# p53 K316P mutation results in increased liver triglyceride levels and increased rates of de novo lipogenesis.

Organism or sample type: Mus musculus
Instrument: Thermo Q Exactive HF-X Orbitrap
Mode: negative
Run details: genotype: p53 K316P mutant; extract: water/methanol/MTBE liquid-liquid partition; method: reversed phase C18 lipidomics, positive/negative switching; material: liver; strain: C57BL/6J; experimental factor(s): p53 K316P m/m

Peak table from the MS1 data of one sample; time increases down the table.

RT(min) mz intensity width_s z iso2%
18.22 963.6317 1.0e5 8 - -
18.24 498.0425 1.2e5 120 - -
18.26 864.5213 1.5e5 6 - -
18.28 257.0288 1.1e5 6 - -
18.28 440.9996 1.1e5 55 - -
18.30 206.9724 1.1e5 30 - -
18.30 286.9930 9.8e4 16 - -
18.30 397.2271 8.8e4 6 - -
18.32 218.7313 1.6e5 9 - -
18.32 500.0424 8.3e4 16 - -
18.35 863.5024 3.0e5 4 - -
18.39 1566.9635 9.2e4 5 - -
18.41 843.0638 1.4e5 21 - -
18.43 331.0223 9.7e4 27 - -
18.47 862.5755 2.1e5 10 - -
18.51 810.5320 1.2e5 16 - -
18.51 284.0203 7.6e4 16 - -
18.55 651.0558 1.0e5 12 - -
18.56 229.0717 7.9e4 56 - -
18.58 680.0364 7.8e4 11 - -
18.62 864.5210 1.3e5 17 - -
18.62 391.0009 7.9e4 31 - -
18.64 302.2077 2.1e5 25 - -
18.66 286.9929 8.4e4 16 - -
18.70 861.6065 1.3e5 16 - -
18.70 218.7222 1.0e5 15 - -
18.70 709.1062 7.1e4 8 - -
18.72 500.0420 1.0e5 9 - -
18.72 228.9462 8.9e4 15 - -
18.74 1799.1157 1.3e5 15 - -
18.74 242.9866 8.9e4 10 - -
18.76 863.5096 3.8e5 13 - -
18.76 579.0523 1.4e5 31 - -
18.76 257.0289 9.4e4 10 - -
18.78 862.6087 4.8e5 16 1 -
18.79 304.9843 6.6e4 9 - -
18.83 305.0228 1.2e5 7 - -
18.83 648.0465 1.1e5 33 - -
18.83 314.9876 6.2e4 8 - -
18.87 1666.9602 1.1e5 8 - -
18.87 630.0440 9.9e4 18 - -
18.89 206.9725 9.7e4 52 - -
18.91 1566.9645 9.6e4 7 - -
18.92 863.6246 1.4e5 8 - -
18.96 1198.8189 1.3e5 31 - -
18.98 258.0205 1.3e5 22 - -
19.00 863.5283 4.7e5 14 1 -
19.00 770.0769 8.6e4 11 - -
19.02 221.8422 1.3e5 59 - -
19.04 862.6355 2.2e5 14 - -
19.04 302.2193 1.4e5 11 - -
19.04 442.0192 1.1e5 65 - -
19.04 300.9916 9.9e4 12 - -
19.04 314.9874 8.6e4 15 - -
19.04 312.1728 8.2e4 9 - -
19.06 802.5618 7.2e4 10 - -
19.08 304.9142 9.3e4 15 - -
19.09 264.9910 8.0e4 25 - -
19.09 391.0010 7.9e4 8 - -
19.09 794.0710 6.6e4 8 - -
19.12 350.9886 7.9e4 13 - -
19.12 228.9455 6.9e4 8 - -
19.13 218.7260 2.4e5 13 - -
19.13 250.9947 6.4e4 10 - -
19.15 374.9877 5.8e4 6 - -
19.19 218.7317 2.0e5 18 - -
19.21 1566.9617 1.1e5 20 - -
19.23 863.5935 1.3e5 13 - -
19.23 1466.9709 1.3e5 29 - -
19.25 862.5253 1.0e5 26 - -
19.25 312.1724 9.5e4 20 - -
19.25 268.9853 6.3e4 8 - -
19.26 1228.8305 1.3e5 36 - -
19.26 306.9995 8.0e4 4 - -
19.28 861.6166 1.2e5 36 - -
19.30 863.5169 4.2e5 14 1 -
19.30 258.0203 1.2e5 26 - -
19.30 221.8421 9.0e4 8 - -
19.30 235.9260 8.1e4 11 - -
19.32 304.9143 1.3e5 11 - -
19.32 630.0430 8.1e4 9 - -
19.32 294.1829 7.0e4 17 - -
19.37 862.6069 4.8e5 9 - -
19.37 863.4986 2.2e5 10 - -
19.37 683.0450 9.0e4 17 - -
19.41 669.0521 8.0e4 10 - -
19.41 250.9360 7.3e4 13 - -
19.43 326.1882 1.1e5 8 - -
19.43 864.5506 1.0e5 8 - -
19.47 863.6145 1.8e5 20 - -
19.49 341.0036 7.2e4 9 - -
19.52 331.0218 1.2e5 24 - -
19.54 1800.1231 1.2e5 15 - -
19.54 221.8421 8.5e4 28 - -
19.58 864.5216 1.4e5 16 - -
19.58 648.0462 9.2e4 15 - -
19.60 1202.8402 1.0e5 10 - -
19.60 356.9985 5.7e4 11 - -
19.63 1185.8323 1.5e5 50 - -
19.63 332.9976 1.0e5 16 - -
19.63 862.5220 1.0e5 13 - -
19.63 257.0045 9.4e4 13 - -
19.63 297.2436 8.7e4 6 - -
19.63 264.9907 7.0e4 10 - -
19.65 327.0055 8.8e4 21 - -
19.67 235.9260 8.3e4 12 - -
19.67 306.9994 8.0e4 21 - -
19.69 258.0255 6.9e4 7 - -
19.69 304.9838 6.1e4 9 - -
19.71 218.7247 9.6e4 16 - -
19.71 416.9970 6.4e4 7 - -
19.73 441.2531 8.9e4 13 - -
19.73 521.0226 7.1e4 10 - -
19.74 863.6079 1.8e5 10 - -
19.74 451.0009 5.5e4 9 - -
19.76 1199.8213 8.6e4 9 - -
19.76 257.0289 8.4e4 11 - -
19.81 350.1261 7.0e4 11 - -
19.81 267.1440 6.6e4 12 - -
19.81 374.9884 6.5e4 6 - -
19.85 770.0766 7.1e4 7 - -
